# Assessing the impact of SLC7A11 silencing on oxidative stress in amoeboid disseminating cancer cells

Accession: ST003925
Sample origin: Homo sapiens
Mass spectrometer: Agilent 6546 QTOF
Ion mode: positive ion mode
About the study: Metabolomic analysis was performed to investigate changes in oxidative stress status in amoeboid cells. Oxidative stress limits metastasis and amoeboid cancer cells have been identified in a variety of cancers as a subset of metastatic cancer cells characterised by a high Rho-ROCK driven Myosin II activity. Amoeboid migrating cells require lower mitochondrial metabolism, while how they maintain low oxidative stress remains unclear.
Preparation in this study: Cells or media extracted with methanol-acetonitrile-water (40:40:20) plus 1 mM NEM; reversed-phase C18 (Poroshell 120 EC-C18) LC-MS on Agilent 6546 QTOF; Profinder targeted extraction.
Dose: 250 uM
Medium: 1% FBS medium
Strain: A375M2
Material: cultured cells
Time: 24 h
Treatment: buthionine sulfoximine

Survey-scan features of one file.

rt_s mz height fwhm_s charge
769 1037.152 7.5e3 16 -
769 1163.709 7.1e3 13 -
769 1163.821 7.0e3 20 -
769 1293.692 6.5e3 7 -
769 1154.371 6.0e3 11 -
769 929.681 5.8e3 7 -
770 430.153 2.6e4 5 -
770 343.122 2.0e4 5 -
770 1149.594 1.1e4 17 -
770 1277.671 1.1e4 18 -
770 1035.541 8.0e3 16 -
770 1047.542 6.1e3 19 -
771 1309.045 8.3e3 14 -
771 1309.168 8.3e3 10 -
771 1152.363 7.4e3 8 -
771 1277.896 5.9e3 12 -
772 1022.337 9.8e3 7 -
772 1309.311 8.5e3 11 -
772 1309.186 7.9e3 14 -
772 1135.825 7.5e3 6 -
773 443.185 1.4e4 6 -
773 519.271 1.1e4 4 -
773 1152.597 8.8e3 10 -
773 1309.297 6.2e3 18 -
773 1052.438 6.1e3 16 -
774 1034.750 7.6e3 19 -
774 1135.811 7.6e3 20 -
774 1164.047 6.8e3 15 -
774 1169.157 6.6e3 9 -
774 1308.930 6.2e3 11 -
775 1149.603 6.0e3 21 -
776 428.824 1.1e4 141 -
776 563.298 7.9e3 4 -
777 1150.047 8.3e3 12 -
777 1034.942 6.2e3 34 -
778 328.158 9.6e3 5 -
778 306.177 8.6e3 4 -
778 1047.334 7.3e3 9 -
778 1149.833 6.2e3 19 -
779 497.163 1.3e4 6 -
